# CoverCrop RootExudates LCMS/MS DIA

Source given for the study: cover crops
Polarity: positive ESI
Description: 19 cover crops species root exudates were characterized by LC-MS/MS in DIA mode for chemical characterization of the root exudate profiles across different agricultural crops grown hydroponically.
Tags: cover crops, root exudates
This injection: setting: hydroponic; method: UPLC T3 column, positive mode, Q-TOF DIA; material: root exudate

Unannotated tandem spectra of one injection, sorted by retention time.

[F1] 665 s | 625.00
619.4390: 579
575.4132: 798
531.3868: 952
518.3433: 521
496.3286: 790
487.3602: 999
443.3340: 914
385.1783: 804
279.0937: 486
201.0464: 468

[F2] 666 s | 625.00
575.4141: 643
531.3877: 778
496.8320: 519
496.3295: 999
487.3599: 912
443.3340: 902
385.1783: 804
282.2795: 559
279.0938: 575
201.0470: 596

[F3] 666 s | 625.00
531.3868: 587
496.8301: 514
496.3292: 999
487.3598: 696
443.3339: 754
385.1783: 709
282.2792: 616
279.0950: 581
201.0468: 562
95.0858: 519

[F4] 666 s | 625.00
522.4880: 588
496.8308: 497
496.3287: 999
487.3604: 502
443.3342: 591
385.1788: 515
282.2798: 590
279.0934: 443
135.1174: 456
97.1017: 446

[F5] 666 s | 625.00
522.4875: 672
496.8310: 510
496.3289: 999
487.3596: 429
443.3337: 476
385.1786: 474
282.2798: 589
135.1174: 431
97.1019: 388
95.0857: 406

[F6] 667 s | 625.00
522.4879: 431
496.8304: 495
496.3280: 999
487.3585: 262
443.3340: 337
385.1790: 276
355.2815: 249
282.2794: 274
279.0936: 311
201.0463: 304

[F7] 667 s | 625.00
522.4882: 268
518.3406: 203
496.8313: 521
496.3281: 999
487.3588: 221
443.3335: 313
385.1789: 241
355.2819: 219
279.0937: 298
201.0468: 280

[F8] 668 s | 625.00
497.3321: 197
496.8300: 499
496.3287: 999
487.3597: 195
443.3333: 280
385.1784: 215
355.2818: 199
279.0934: 275
201.0471: 294
98.9614: 193

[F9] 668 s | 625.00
497.3329: 182
496.8302: 488
496.3291: 999
487.3597: 185
443.3331: 238
385.1790: 183
355.2822: 177
279.0940: 266
201.0468: 239
98.9615: 189

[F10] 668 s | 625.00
496.8308: 506
496.3291: 999
487.3587: 185
443.3348: 233
355.0711: 216
279.0936: 273
270.2798: 179
266.9992: 250
201.0468: 260
98.9617: 175

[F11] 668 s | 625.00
508.4722: 415
496.8309: 523
496.3289: 999
487.3588: 171
443.3344: 228
355.0703: 317
279.0942: 245
270.2799: 297
266.9998: 377
201.0469: 250

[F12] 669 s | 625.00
509.4757: 266
508.4724: 836
496.8311: 503
496.3287: 999
443.3337: 193
355.0699: 403
279.0932: 215
270.2792: 320
266.9995: 441
201.0466: 206

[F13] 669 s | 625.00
509.4756: 308
508.4724: 999
496.8311: 395
496.3289: 766
443.3335: 150
355.0698: 306
279.0939: 190
270.2797: 291
266.9991: 340
201.0467: 171

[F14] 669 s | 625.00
509.4749: 311
508.4723: 999
496.8307: 343
496.3286: 643
443.3345: 127
355.0705: 254
279.0932: 169
270.2795: 200
266.9991: 264
201.0465: 154

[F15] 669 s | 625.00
509.4757: 328
508.4721: 999
496.8300: 344
496.3285: 686
443.3336: 120
355.0701: 194
279.0936: 155
270.2787: 160
266.9991: 204
201.0470: 159

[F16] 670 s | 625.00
509.4751: 311
508.4721: 999
497.3319: 159
496.8298: 436
496.3286: 919
355.0702: 169
279.0938: 176
270.2796: 152
266.9990: 173
201.0463: 172

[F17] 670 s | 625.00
509.4756: 277
508.4724: 841
497.3308: 159
496.8307: 509
496.3291: 999
487.3598: 126
443.3350: 161
279.0938: 200
201.0464: 197
98.9622: 151

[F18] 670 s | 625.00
508.4731: 446
497.3336: 156
496.8320: 514
496.3299: 999
443.3344: 162
279.0941: 204
201.0469: 198
100.0759: 230
98.9614: 244
69.9941: 174

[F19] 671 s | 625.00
508.4718: 344
497.3324: 158
496.8303: 505
496.3289: 999
481.3124: 199
443.3339: 171
279.0932: 243
201.0465: 215
100.0754: 118
98.9618: 147

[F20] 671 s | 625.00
508.4721: 212
497.3324: 165
496.8306: 504
496.3286: 999
481.3130: 252
443.3340: 175
279.0937: 208
270.2797: 142
201.0472: 225
98.9618: 144

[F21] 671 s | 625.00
508.4717: 137
497.3324: 154
496.8308: 526
496.3288: 999
481.3126: 273
443.3335: 187
279.0932: 238
270.2798: 255
201.0460: 236
98.9615: 145

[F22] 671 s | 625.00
497.3326: 187
496.8306: 482
496.3288: 999
481.3130: 244
443.3339: 196
279.0938: 288
270.2796: 424
201.0470: 238
100.0756: 131
98.9613: 162

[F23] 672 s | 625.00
497.3315: 171
496.8299: 482
496.3288: 999
481.3134: 210
477.2253: 160
443.3337: 203
279.0933: 296
270.2796: 634
201.0459: 272
98.9616: 174

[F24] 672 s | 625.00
496.8304: 467
496.3290: 999
481.3143: 171
467.2979: 187
443.3346: 209
385.1781: 181
279.0930: 271
270.2794: 840
201.0465: 258
98.9617: 177

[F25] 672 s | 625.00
496.8309: 473
496.3291: 999
495.3291: 195
467.2977: 344
443.3350: 219
385.1794: 209
279.0933: 320
270.2795: 981
201.0466: 300
98.9615: 205

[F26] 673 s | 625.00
496.8303: 482
496.3289: 999
495.3276: 215
467.2980: 495
443.3348: 254
385.1784: 262
279.0933: 327
270.2794: 966
201.0465: 305
100.0764: 199

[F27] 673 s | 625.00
496.8301: 452
496.3289: 999
495.3286: 239
489.2805: 238
467.2981: 559
443.3342: 271
385.1780: 311
279.0937: 375
270.2797: 838
201.0468: 338

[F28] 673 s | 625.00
496.8312: 461
496.3293: 999
495.3284: 245
467.2982: 599
443.3348: 302
385.1779: 440
279.0940: 467
270.2798: 682
201.0468: 458
98.9620: 262

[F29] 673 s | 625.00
496.8308: 457
496.3293: 999
467.2990: 472
443.3335: 341
385.1785: 508
279.0939: 434
270.2797: 400
201.0465: 372
100.0758: 253
98.9614: 262

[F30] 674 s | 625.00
496.8307: 470
496.3286: 999
467.2994: 320
443.3329: 367
385.1781: 656
279.0932: 482
270.2795: 253
201.0465: 477
100.0757: 278
98.9620: 322

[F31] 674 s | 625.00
496.8303: 483
496.3286: 999
495.3283: 268
487.3601: 285
443.3336: 442
385.1784: 917
279.0937: 605
201.0470: 606
100.0762: 356
98.9619: 392

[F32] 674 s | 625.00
512.5032: 430
496.8308: 465
496.3284: 999
487.3593: 309
443.3337: 451
385.1778: 958
279.0938: 600
201.0471: 623
100.0759: 374
98.9620: 401

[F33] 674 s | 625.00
512.5026: 581
496.8295: 422
496.3282: 841
487.3604: 323
443.3338: 431
385.1772: 999
279.0931: 643
201.0465: 606
100.0760: 365
98.9615: 375

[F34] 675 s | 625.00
522.4883: 328
512.5034: 573
496.8296: 326
496.3277: 697
443.3340: 405
385.1782: 999
279.0934: 571
201.0464: 592
100.0761: 303
98.9618: 359

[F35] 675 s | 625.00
536.5043: 362
522.4886: 605
512.5040: 465
496.3287: 554
443.3338: 340
385.1786: 999
279.0936: 565
201.0470: 556
100.0762: 291
98.9611: 303

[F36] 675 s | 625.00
536.5031: 340
523.4932: 307
522.4883: 920
512.5031: 393
496.3291: 477
443.3347: 361
385.1784: 999
279.0939: 504
201.0469: 529
98.9620: 323

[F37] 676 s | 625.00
536.5040: 262
523.4921: 342
522.4881: 999
496.3282: 330
443.3342: 266
385.1787: 786
279.0936: 369
270.2798: 269
201.0468: 329
98.9617: 249

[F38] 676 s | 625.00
523.4914: 344
522.4872: 999
496.3290: 295
443.3337: 266
385.1780: 788
279.0935: 343
270.2793: 321
201.0474: 374
100.0760: 211
98.9614: 213

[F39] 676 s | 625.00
523.4902: 345
522.4879: 999
496.3293: 317
443.3341: 295
385.1782: 876
279.0936: 425
270.2795: 489
201.0470: 426
100.0756: 228
98.9616: 246

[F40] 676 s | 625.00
523.4904: 276
522.4882: 853
496.3292: 260
443.3347: 309
385.1784: 999
279.0938: 432
270.2794: 501
201.0470: 422
100.0761: 267
98.9617: 286

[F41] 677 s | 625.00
522.4890: 681
496.3266: 244
481.3128: 272
443.3344: 345
385.1782: 999
279.0936: 510
270.2799: 500
201.0469: 539
100.0765: 293
98.9615: 322

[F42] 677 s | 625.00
522.4882: 496
496.3298: 279
481.3138: 354
443.3344: 320
399.3098: 258
385.1788: 999
279.0934: 620
270.2800: 405
201.0469: 544
98.9620: 288

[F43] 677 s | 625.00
522.4879: 573
481.3143: 433
443.3332: 305
385.1789: 999
376.3187: 271
279.0940: 536
270.2798: 282
201.0467: 479
100.0762: 268
98.9619: 304

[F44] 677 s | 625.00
522.4882: 745
481.3146: 477
443.3335: 330
399.3087: 258
385.1786: 999
376.3182: 439
279.0932: 547
201.0464: 497
100.0761: 300
98.9617: 330

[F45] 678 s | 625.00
523.4920: 338
522.4876: 999
481.3137: 367
443.3333: 324
385.1786: 911
376.3185: 536
279.0942: 562
201.0467: 536
100.0765: 325
98.9618: 321

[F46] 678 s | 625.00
523.4911: 336
522.4874: 999
481.3139: 225
443.3329: 258
385.1779: 727
376.3192: 490
279.0936: 492
201.0467: 435
100.0757: 284
98.9616: 267

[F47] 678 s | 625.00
523.4913: 352
522.4872: 999
443.3340: 308
427.2454: 300
385.1783: 659
376.3186: 405
279.0931: 491
201.0460: 437
100.0761: 268
98.9618: 292

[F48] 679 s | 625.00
523.4908: 323
522.4876: 999
443.3334: 288
427.2457: 422
385.1779: 656
376.3180: 328
279.0936: 519
201.0463: 479
100.0760: 283
98.9617: 320

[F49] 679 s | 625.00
613.4005: 356
591.3898: 397
522.4877: 999
443.3351: 372
427.2462: 647
385.1781: 748
301.1414: 397
279.0937: 638
201.0467: 567
98.9617: 376

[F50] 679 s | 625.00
613.4012: 528
591.3875: 486
522.4882: 999
427.2456: 898
385.1782: 929
301.1413: 561
279.0942: 859
201.0470: 794
100.0764: 465
98.9619: 472

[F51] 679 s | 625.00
613.4009: 740
591.3881: 754
522.4885: 977
443.3349: 634
427.2463: 934
385.1785: 903
301.1422: 663
279.0941: 999
201.0470: 997
98.9617: 599

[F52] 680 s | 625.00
613.4001: 684
591.3903: 745
495.3277: 676
481.3133: 924
427.2466: 804
385.1782: 864
279.0941: 999
201.0464: 948
100.0758: 591
98.9622: 663

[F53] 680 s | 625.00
613.4034: 470
591.3886: 553
495.3267: 397
481.3124: 999
443.3333: 396
385.1786: 531
279.0934: 701
201.0465: 624
100.0759: 349
98.9617: 355

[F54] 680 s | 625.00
613.4011: 251
591.3890: 345
569.3754: 227
503.2965: 258
482.3169: 259
481.3133: 999
443.3338: 241
385.1777: 243
279.0935: 387
201.0467: 366

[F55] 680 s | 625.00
591.3878: 253
569.3754: 203
503.2964: 261
482.3163: 266
481.3134: 999
441.3208: 221
376.3193: 212
369.2972: 268
279.0942: 297
201.0466: 276

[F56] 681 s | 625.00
591.3885: 197
503.2951: 257
482.3166: 250
481.3132: 999
441.3205: 189
413.3238: 167
376.3190: 250
369.2974: 293
279.0939: 243
201.0467: 228

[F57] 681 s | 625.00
591.3874: 217
503.2963: 260
482.3160: 246
481.3136: 999
441.3206: 222
413.3236: 272
376.3186: 322
369.2975: 372
279.0939: 216
201.0464: 207

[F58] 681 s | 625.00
591.3881: 279
503.2965: 281
482.3174: 240
481.3131: 999
457.3489: 281
413.3236: 496
376.3183: 408
369.2973: 531
279.0935: 270
201.0471: 254

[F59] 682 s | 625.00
569.3786: 339
481.3149: 999
457.3514: 559
413.3248: 945
376.3197: 494
369.2986: 843
279.0940: 432
201.0477: 372
100.0763: 409
98.9615: 415

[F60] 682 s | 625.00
591.3889: 283
569.3751: 282
501.3757: 373
481.3141: 577
457.3501: 769
413.3236: 999
376.3185: 323
369.2976: 687
279.0939: 360
201.0469: 326
